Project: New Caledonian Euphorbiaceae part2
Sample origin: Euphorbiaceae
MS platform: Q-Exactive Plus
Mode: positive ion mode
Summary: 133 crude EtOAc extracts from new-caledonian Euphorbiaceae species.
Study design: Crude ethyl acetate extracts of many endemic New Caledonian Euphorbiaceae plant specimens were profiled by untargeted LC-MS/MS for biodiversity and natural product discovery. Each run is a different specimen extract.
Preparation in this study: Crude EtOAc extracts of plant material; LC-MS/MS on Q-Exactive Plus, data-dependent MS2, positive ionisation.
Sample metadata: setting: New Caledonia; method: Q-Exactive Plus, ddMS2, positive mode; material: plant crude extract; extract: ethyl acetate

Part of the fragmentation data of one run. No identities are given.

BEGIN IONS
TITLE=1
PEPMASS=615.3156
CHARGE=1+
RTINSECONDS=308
134.0964 17
156.0784 8
188.0682 5
202.0839 9
222.1098 17
293.1255 17
311.1368 5
349.1507 4
365.1833 44
366.1850 4
383.1950 8
400.2211 6
458.2049 66
459.2078 10
474.2011 4
484.2543 3
502.2672 7
530.2624 25
531.2668 4
543.2555 5
587.3203 13
615.3151 100
END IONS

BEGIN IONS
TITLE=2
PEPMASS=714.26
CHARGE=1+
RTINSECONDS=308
117.0338 5
145.0285 47
146.0317 6
151.0390 6
177.0547 100
178.0580 13
297.1116 5
311.0916 10
END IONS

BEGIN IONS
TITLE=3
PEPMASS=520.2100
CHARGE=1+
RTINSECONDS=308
137.0598 15
145.0285 44
146.0316 6
177.0547 100
178.0581 16
209.0809 4
277.0856 5
295.0968 8
297.1125 7
309.1120 6
337.1070 13
338.1109 6
END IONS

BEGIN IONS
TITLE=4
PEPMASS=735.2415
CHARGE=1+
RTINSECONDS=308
131.0494 5
137.0599 71
145.0284 26
161.0607 5
177.0546 100
184.0494 37
347.1238 7
541.1819 19
735.2430 38
END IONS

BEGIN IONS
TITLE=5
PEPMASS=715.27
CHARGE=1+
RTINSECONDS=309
117.0337 6
145.0285 47
146.0318 17
151.0390 6
177.0547 100
178.0581 40
179.0600 5
297.1122 4
311.0914 7
312.0946 6
END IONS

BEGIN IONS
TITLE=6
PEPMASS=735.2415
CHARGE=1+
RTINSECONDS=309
64.0437 30
131.0488 7
137.0597 76
138.0633 4
145.0283 36
177.0547 100
178.0585 13
184.0496 33
347.1253 8
510.1619 9
541.1828 12
542.1861 5
735.2379 26
END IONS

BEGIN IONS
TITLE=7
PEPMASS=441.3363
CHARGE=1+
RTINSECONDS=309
57.0706 11
69.0705 14
81.0704 66
83.0860 13
85.0652 9
95.0859 93
107.0858 13
109.1014 45
121.1013 16
123.1170 44
135.1169 14
137.1325 100
147.1166 11
149.1325 14
159.1169 10
161.1326 10
173.1325 11
185.1322 11
187.1479 10
199.1481 13
215.1430 18
227.1790 10
END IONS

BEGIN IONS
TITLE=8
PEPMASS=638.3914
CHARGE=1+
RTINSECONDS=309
58.0658 16
72.0813 5
134.0965 100
135.0995 4
172.1331 5
257.1859 23
281.1649 11
285.1809 8
343.2013 13
361.2116 9
END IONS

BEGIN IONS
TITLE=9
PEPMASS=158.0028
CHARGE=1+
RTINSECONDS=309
55.9351 11
74.9381 12
76.9335 6
78.9976 18
97.0080 31
102.0917 5
106.9923 93
115.9643 33
117.9597 19
125.0027 100
128.9509 12
133.9747 5
135.9454 6
END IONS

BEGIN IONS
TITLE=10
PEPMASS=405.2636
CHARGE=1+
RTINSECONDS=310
55.0550 18
64.0375 22
79.0549 25
81.0705 100
93.0704 54
95.0860 44
105.0702 28
107.0859 37
109.1016 27
119.0859 40
121.1015 72
131.0857 35
133.1013 28
135.1169 22
145.1014 36
147.1169 18
159.1169 25
161.1325 22
173.1324 29
187.1482 42
197.1321 26
211.1485 21
END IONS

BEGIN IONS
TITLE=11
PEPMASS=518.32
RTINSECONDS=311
60.0814 4
86.0969 14
125.0002 6
137.0598 14
145.0285 34
161.0598 5
177.0548 96
184.0735 100
277.0864 7
293.1173 5
295.0968 7
297.1136 5
309.1116 10
337.1068 12
END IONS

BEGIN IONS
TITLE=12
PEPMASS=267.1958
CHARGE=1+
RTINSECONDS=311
55.0550 8
67.0549 10
69.0706 7
71.0862 100
79.0548 6
81.0341 8
81.0704 12
83.0860 8
91.0547 9
93.0703 11
95.0861 9
99.0809 38
107.0496 7
107.0860 7
109.1015 8
119.0858 6
133.1013 10
135.0807 12
149.0964 8
151.1118 27
167.1068 7
197.1326 7
END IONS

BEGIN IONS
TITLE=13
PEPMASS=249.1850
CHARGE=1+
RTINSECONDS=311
55.0550 7
67.0549 10
69.0705 11
71.0862 100
79.0547 8
81.0341 20
81.0705 11
83.0861 11
91.0547 11
93.0703 15
95.0861 9
99.0809 58
105.0704 9
107.0860 9
119.0859 11
133.1014 14
135.0807 16
137.0962 18
151.1118 51
167.1067 34
231.1749 7
249.1849 42
END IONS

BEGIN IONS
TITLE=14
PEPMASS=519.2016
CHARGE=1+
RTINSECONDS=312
63.8979 7
63.9016 10
86.0968 7
137.0596 15
145.0284 38
161.0599 5
177.0546 100
178.0578 7
184.0733 42
185.0767 4
209.0811 5
277.0865 4
293.1163 5
295.0969 8
297.1122 7
309.1125 8
337.1074 12
351.1223 4
END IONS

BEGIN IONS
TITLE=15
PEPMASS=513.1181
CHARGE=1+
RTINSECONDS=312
227.0704 7
229.0495 33
239.0701 78
240.0771 31
241.0499 8
255.0650 100
256.0693 14
257.0445 31
257.0796 6
259.0598 16
265.0494 7
425.1023 5
439.1178 5
449.1019 8
453.0969 15
467.1115 6
477.0977 5
END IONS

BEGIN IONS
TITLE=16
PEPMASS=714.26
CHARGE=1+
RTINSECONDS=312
117.0338 5
131.0493 10
145.0284 43
146.0317 5
151.0389 5
163.0753 5
177.0546 100
178.0579 13
311.0918 9
END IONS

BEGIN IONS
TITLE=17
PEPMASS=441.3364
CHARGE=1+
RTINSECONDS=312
69.0706 16
81.0704 66
83.0860 17
85.0654 12
95.0859 100
107.0857 18
109.1014 54
119.0854 15
121.1012 27
123.1169 45
133.1010 15
135.1169 22
137.1324 89
145.1011 12
147.1172 15
149.1321 19
159.1164 13
161.1324 13
173.1333 13
199.1481 15
215.1427 19
349.1451 13
END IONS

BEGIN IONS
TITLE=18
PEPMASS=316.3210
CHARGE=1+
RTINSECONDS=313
57.0706 16
70.0658 9
71.0861 11
85.1017 7
88.0761 30
106.0866 71
298.3104 3
316.3208 100
END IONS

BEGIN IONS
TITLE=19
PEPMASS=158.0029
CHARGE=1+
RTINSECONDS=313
55.9352 9
74.9381 14
76.9336 6
78.9976 18
92.9486 5
97.0080 30
102.0917 5
106.9923 93
115.9644 37
117.9598 21
125.0027 100
128.9509 12
133.9748 6
135.9455 6
END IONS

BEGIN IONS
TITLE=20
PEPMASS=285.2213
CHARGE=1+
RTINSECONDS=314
55.0550 25
69.0704 28
81.0702 10
83.0860 15
95.0860 11
97.1016 46
147.0804 13
149.0960 10
159.0803 19
161.0959 9
173.0962 11
175.1117 42
187.1116 47
189.1273 45
201.1273 100
202.1309 9
203.1428 13
215.1428 22
229.1585 17
233.9002 13
243.1744 19
285.2209 32
END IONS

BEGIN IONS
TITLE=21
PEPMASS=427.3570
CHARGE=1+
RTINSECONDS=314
69.0706 33
81.0704 85
93.0705 23
95.0860 100
97.0651 30
105.0703 20
107.0859 54
109.1015 67
119.0858 29
121.1013 47
123.1171 48
133.1013 27
135.1170 46
137.1324 58
147.1168 28
149.1324 34
159.1166 24
161.1323 32
163.1487 24
175.1484 27
177.1632 21
205.1581 23
END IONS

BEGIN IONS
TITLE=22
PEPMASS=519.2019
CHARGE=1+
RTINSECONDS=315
137.0598 15
145.0285 42
161.0599 5
177.0547 100
178.0580 7
277.0861 4
295.0969 6
297.1123 7
309.1118 5
337.1072 13
END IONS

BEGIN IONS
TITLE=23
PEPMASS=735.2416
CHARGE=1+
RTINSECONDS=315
74.9578 7
137.0596 100
145.0282 27
177.0548 98
178.0574 6
184.0493 55
297.1130 7
347.1272 11
368.7061 8
380.4352 6
541.1805 41
735.2403 63
END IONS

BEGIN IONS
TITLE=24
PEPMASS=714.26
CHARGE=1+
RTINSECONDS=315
117.0338 5
145.0284 48
146.0317 5
177.0546 100
178.0579 13
END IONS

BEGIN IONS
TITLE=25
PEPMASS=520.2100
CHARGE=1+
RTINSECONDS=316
117.0338 4
137.0597 14
145.0284 45
146.0314 7
177.0546 100
178.0581 16
277.0859 5
295.0958 6
297.1128 6
309.1107 4
337.1078 11
338.1104 4
END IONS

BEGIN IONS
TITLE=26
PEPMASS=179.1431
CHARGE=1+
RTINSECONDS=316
55.0550 21
67.0549 27
69.0705 24
79.0547 10
81.0704 47
83.0860 23
93.0703 16
95.0496 12
95.0859 100
97.0652 14
97.1016 10
105.0702 16
107.0859 16
109.0651 10
109.1014 23
119.0857 24
121.1013 22
123.0806 10
133.1012 12
135.1168 10
161.1325 47
179.1430 95
END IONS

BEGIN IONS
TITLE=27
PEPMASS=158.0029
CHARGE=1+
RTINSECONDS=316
55.9351 9
74.9381 18
76.9335 8
78.9976 18
92.9486 6
97.0080 30
102.0917 6
106.9923 95
115.9643 48
117.9597 26
125.0027 100
128.9509 11
133.9747 8
135.9455 5
135.9700 5
END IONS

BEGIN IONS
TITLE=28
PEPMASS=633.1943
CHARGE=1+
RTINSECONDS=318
430.6668 1
463.1003 13
464.1048 2
633.1939 100
END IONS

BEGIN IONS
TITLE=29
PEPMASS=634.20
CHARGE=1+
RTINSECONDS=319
88.0225 1
138.0707 1
320.3760 1
463.0999 22
464.1027 8
634.1974 100
END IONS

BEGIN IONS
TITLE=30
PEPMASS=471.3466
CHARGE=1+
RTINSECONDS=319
81.0704 56
95.0860 69
107.0858 31
109.1015 44
119.0857 27
121.1013 50
123.1169 32
133.1011 34
135.1168 27
137.1326 39
145.1011 19
161.0962 38
161.1325 18
173.1324 18
175.1479 24
185.1331 25
187.1482 19
189.1645 30
203.1430 51
213.1275 30
231.1378 100
233.1534 24
END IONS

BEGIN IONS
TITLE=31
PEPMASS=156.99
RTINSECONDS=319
74.9381 32
78.9976 9
92.9485 10
97.0080 16
106.9923 49
115.9643 100
125.0026 51
133.9747 17
END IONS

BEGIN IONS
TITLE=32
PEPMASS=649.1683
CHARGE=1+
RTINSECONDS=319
64.0425 100
108.9340 7
177.0558 6
186.8118 6
387.2628 6
640.7328 7
END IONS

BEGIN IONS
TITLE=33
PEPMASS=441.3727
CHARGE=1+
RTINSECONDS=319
69.0704 35
81.0704 83
93.0703 31
95.0859 84
99.0808 48
107.0858 54
109.1014 100
119.0857 33
121.1013 54
123.1169 30
133.1011 29
135.1169 40
145.1013 26
147.1168 46
149.1325 46
159.1165 30
161.1321 43
173.1323 37
175.1479 54
187.1481 55
189.1637 31
201.1638 41
END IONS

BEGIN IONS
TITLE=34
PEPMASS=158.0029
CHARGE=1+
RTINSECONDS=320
55.9351 9
74.9381 16
76.9335 8
78.9976 18
92.9485 5
97.0080 31
102.0917 5
106.9923 95
115.9643 41
117.9597 24
125.0027 100
128.9508 10
133.9747 7
135.9454 5
135.9700 4
END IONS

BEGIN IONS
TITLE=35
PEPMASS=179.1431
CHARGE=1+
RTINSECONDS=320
55.0550 21
61.0114 19
67.0549 29
69.0706 23
81.0704 57
83.0861 23
91.0547 18
93.0705 18
95.0859 98
105.0703 20
107.0860 19
109.1013 24
119.0856 29
121.1013 24
133.1014 22
134.9561 26
150.9509 17
155.9749 35
157.0108 28
161.1325 53
174.9848 32
179.1430 100
END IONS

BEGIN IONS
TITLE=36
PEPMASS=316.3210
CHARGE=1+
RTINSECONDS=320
57.0706 3
60.0450 1
70.0658 3
71.0862 2
85.1015 1
88.0761 10
102.0917 2
106.0866 11
228.0734 1
256.0678 2
272.2942 1
275.1266 1
298.3102 11
299.3134 1
316.3208 100
END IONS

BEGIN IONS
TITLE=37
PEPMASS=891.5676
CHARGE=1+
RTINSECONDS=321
64.9784 7
357.1871 1
377.1215 1
379.1631 1
421.2874 1
541.2244 1
637.4027 1
750.4915 4
751.4847 2
778.4928 1
863.5719 15
864.5745 6
874.5767 1
891.5674 100
END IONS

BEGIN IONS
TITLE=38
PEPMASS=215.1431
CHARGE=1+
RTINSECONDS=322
81.0704 8
95.0859 8
105.0702 19
107.0858 10
119.0857 12
131.0856 23
133.0648 11
145.0648 69
145.1012 29
155.0855 24
157.1012 8
159.0804 34
159.1167 27
161.1322 8
169.1011 16
173.0961 20
173.1324 9
182.1091 16
187.1119 11
187.1480 29
197.1325 32
215.1430 100
END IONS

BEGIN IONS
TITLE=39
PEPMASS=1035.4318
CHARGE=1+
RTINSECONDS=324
238.1225 25
260.1047 13
292.0944 100
293.0975 8
529.2130 4
END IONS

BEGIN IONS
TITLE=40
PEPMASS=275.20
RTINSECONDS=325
55.0549 19
67.0549 25
69.0706 22
79.0548 19
81.0704 34
83.0860 16
91.0547 48
93.0704 22
95.0860 29
105.0702 83
107.0859 28
109.1012 16
119.0858 65
121.1013 16
131.0856 22
133.1013 100
145.1012 30
147.1169 67
159.1169 21
161.1325 19
257.1899 14
275.2006 99
END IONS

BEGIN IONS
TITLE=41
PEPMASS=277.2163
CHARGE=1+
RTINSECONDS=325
55.0549 15
57.0706 7
67.0549 31
69.0705 21
79.0548 52
81.0704 41
83.0860 13
91.0546 13
93.0703 100
95.0860 35
97.1015 7
105.0703 16
107.0859 69
109.1015 18
119.0858 15
121.1014 66
133.1013 20
135.1169 71
147.1169 15
149.1325 30
161.1326 8
277.2166 14
END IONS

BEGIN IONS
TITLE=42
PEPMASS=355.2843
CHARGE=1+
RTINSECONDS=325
55.0550 60
57.0343 27
57.0705 13
64.9797 11
67.0549 61
69.0705 99
71.0862 11
79.0548 17
81.0704 100
83.0861 68
93.0704 32
95.0859 89
97.0651 14
97.1016 43
105.0705 14
107.0861 24
109.1015 43
119.0857 12
121.1014 25
123.1173 17
133.1012 11
135.1172 16
END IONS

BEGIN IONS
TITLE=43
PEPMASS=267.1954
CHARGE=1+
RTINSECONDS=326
55.0549 12
57.0706 8
67.0549 20
69.0705 72
79.0547 25
81.0704 25
91.0546 40
93.0703 18
95.0860 13
105.0702 21
107.0857 10
109.1014 10
117.0702 8
119.0857 69
121.1013 15
133.1012 100
135.1168 10
137.0598 8
137.0960 9
147.1168 38
161.1324 14
203.1794 49
END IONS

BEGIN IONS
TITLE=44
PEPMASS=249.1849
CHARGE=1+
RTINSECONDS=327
67.0549 17
69.0705 17
79.0548 17
81.0704 23
91.0547 31
93.0703 14
95.0859 12
105.0702 18
107.0859 15
109.1016 11
119.0858 59
121.1014 13
133.1013 92
137.0598 46
137.0960 10
147.1168 45
161.1325 12
165.0911 12
203.1795 100
204.1830 11
231.1745 10
249.1847 10
END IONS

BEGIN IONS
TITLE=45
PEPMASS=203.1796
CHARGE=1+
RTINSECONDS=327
55.0550 10
63.9320 9
67.0549 25
69.0705 14
79.0548 30
81.0704 28
84.9602 22
91.0547 57
93.0703 31
95.0860 38
105.0702 35
107.0859 28
109.1014 23
119.0857 57
121.1014 32
133.1013 93
134.1046 6
135.1167 17
147.1169 67
161.1325 26
175.1482 7
203.1795 100
END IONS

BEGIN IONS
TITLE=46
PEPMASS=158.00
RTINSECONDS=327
55.9351 8
74.9381 17
76.9335 8
78.9976 19
92.9485 6
97.0080 31
102.0917 6
106.9923 94
115.9643 46
117.9597 25
125.0027 100
128.9509 9
133.9747 7
135.9456 5
135.9700 4
END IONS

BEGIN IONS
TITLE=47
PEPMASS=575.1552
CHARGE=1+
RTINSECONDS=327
81.0704 4
119.0495 12
179.0701 6
405.0604 71
406.0644 9
469.1291 10
473.0876 4
479.1123 8
483.1110 9
497.1231 100
498.1266 19
501.0817 25
515.1364 18
539.1342 6
557.1442 43
558.1475 8
END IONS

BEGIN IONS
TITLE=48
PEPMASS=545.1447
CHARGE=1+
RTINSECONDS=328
414.0730 11
415.0785 8
426.0700 4
427.0811 26
428.0875 10
429.1008 21
441.0994 16
442.1039 7
444.0833 13
445.0914 30
453.0970 7
455.0754 12
456.0832 20
459.1076 100
460.1122 23
470.1003 22
471.1077 43
472.0794 7
487.1023 62
488.1064 12
502.1268 8
545.1443 9
END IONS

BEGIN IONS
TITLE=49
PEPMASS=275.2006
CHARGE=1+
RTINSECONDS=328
55.0550 17
67.0548 22
69.0705 20
79.0547 18
81.0704 29
83.0861 14
91.0547 53
93.0703 24
95.0859 29
105.0702 85
107.0860 23
117.0700 12
119.0858 77
121.1014 15
131.0857 23
133.1013 100
145.1012 25
147.1169 68
159.1168 25
161.1325 19
257.1896 13
275.2005 83
END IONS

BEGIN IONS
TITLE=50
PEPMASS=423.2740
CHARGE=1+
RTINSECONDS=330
67.0549 33
79.0547 29
81.0704 69
93.0703 46
95.0859 100
97.0288 36
105.0701 28
107.0858 65
109.1014 73
119.0856 43
121.1013 74
123.1169 38
133.1011 51
135.1167 51
145.1011 38
147.1168 44
149.1325 40
159.1168 33
161.1324 35
175.1480 30
187.1479 35
189.1637 29
END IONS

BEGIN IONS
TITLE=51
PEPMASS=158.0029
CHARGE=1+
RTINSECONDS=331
55.9351 7
74.9380 19
76.9335 8
78.9975 18
92.9485 6
97.0079 30
102.0917 6
106.9922 94
115.9642 49
117.9596 28
125.0026 100
128.9507 9
133.9746 8
135.9453 4
135.9700 5
END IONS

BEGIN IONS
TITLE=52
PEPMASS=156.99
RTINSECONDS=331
74.9380 32
78.9975 8
92.9484 10
97.0079 13
106.9922 40
115.9642 100
125.0026 42
133.9746 17
END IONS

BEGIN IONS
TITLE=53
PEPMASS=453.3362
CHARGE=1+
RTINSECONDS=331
64.0413 45
81.0704 31
93.0703 22
95.0859 87
105.0700 28
107.0858 48
109.1015 42
119.0855 33
121.1013 72
133.1013 40
135.1169 31
145.1011 34
147.1168 48
157.1013 21
159.1165 33
161.1327 30
173.1324 57
175.1478 29
187.1478 34
189.1633 31
201.1633 26
233.1534 100
END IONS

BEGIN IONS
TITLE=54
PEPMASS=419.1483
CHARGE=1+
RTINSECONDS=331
167.0702 40
168.0780 22
192.0779 11
299.1280 11
305.1170 7
313.1068 8
327.1219 9
330.1100 10
331.1204 9
335.1487 47
344.1265 9
345.1344 14
347.0911 39
354.1095 9
355.1161 8
359.1240 100
360.1278 16
369.1337 15
373.1402 21
375.1220 24
377.1592 38
401.1365 17
END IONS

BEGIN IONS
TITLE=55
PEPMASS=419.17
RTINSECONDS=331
139.0752 8
167.0701 43
168.0780 24
192.0782 12
299.1273 13
313.1061 9
327.1223 10
330.1100 9
331.1191 8
335.1486 55
344.1262 10
345.1321 19
347.0912 37
354.1098 10
355.1173 9
359.1232 100
360.1274 15
369.1332 17
373.1389 24
375.1222 25
377.1591 52
401.1358 16
END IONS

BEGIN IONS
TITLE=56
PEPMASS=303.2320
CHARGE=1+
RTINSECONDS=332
69.0705 36
81.0704 51
93.0703 26
95.0859 15
97.0652 13
97.1016 31
99.0809 14
105.0702 14
107.0859 100
109.1015 24
119.0858 14
121.1013 16
125.0962 17
133.1013 13
135.1169 23
149.1325 18
159.1168 40
161.1325 13
177.1275 28
229.1590 14
285.2210 14
303.2313 19
END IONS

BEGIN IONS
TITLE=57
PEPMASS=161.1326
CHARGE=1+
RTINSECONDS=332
55.0549 2
69.0705 3
81.0704 33
91.0546 4
93.0703 9
95.0859 2
105.0702 41
106.0733 2
119.0857 25
119.9573 4
133.1012 17
159.1166 2
161.1325 100
END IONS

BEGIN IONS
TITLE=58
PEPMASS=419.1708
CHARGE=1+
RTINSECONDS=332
139.0753 19
167.0703 100
168.0779 64
192.0780 31
193.0854 19
299.1280 26
313.1063 19
327.1226 21
330.1104 22
331.1160 24
335.1490 98
336.1523 44
344.1255 21
345.1320 37
354.1096 18
355.1160 23
359.1528 66
360.1503 29
369.1331 25
373.1273 26
377.1594 71
378.1627 39
END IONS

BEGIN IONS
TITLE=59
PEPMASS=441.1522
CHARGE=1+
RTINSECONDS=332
69.0705 51
81.0703 74
83.0861 31
93.0704 45
95.0859 100
107.0859 99
109.1015 100
119.0858 57
121.1015 87
123.1173 38
133.1013 57
135.1171 53
145.1013 43
147.1168 75
149.1326 50
159.1167 45
161.1328 47
173.1321 35
175.1488 40
187.1483 46
189.1637 41
232.0709 37
END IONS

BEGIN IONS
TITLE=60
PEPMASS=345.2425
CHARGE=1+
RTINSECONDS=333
69.0705 38
81.0704 22
95.0860 8
105.0703 9
107.0858 9
109.1013 16
121.1014 9
131.0856 11
133.1014 9
145.1012 12
157.1014 9
159.1168 100
169.1010 12
171.1168 12
177.1277 11
185.1324 9
187.1482 36
211.1482 16
216.1512 17
257.2253 10
267.2106 11
285.2213 23
END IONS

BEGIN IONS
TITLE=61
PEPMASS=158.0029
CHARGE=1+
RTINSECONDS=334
55.9351 8
74.9381 21
76.9335 11
78.9975 17
92.9485 6
97.0080 33
102.0917 7
106.9923 97
115.9643 55
117.9597 31
125.0027 100
128.9509 10
133.9747 10
135.9453 6
135.9701 5
END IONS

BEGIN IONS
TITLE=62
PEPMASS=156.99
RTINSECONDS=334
74.9381 30
78.9976 6
92.9485 10
97.0080 11
106.9923 36
115.9643 100
125.0027 37
133.9747 17
END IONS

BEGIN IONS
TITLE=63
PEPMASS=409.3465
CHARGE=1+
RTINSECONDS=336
81.0703 52
85.0652 67
95.0859 100
107.0859 63
109.1014 76
119.0857 43
121.1013 64
123.1169 50
133.1011 49
135.1168 60
137.1323 33
147.1166 48
149.1325 45
159.1164 36
161.1324 60
163.1481 54
173.1324 36
175.1481 45
187.1481 58
189.1638 41
203.1794 59
217.1947 36
END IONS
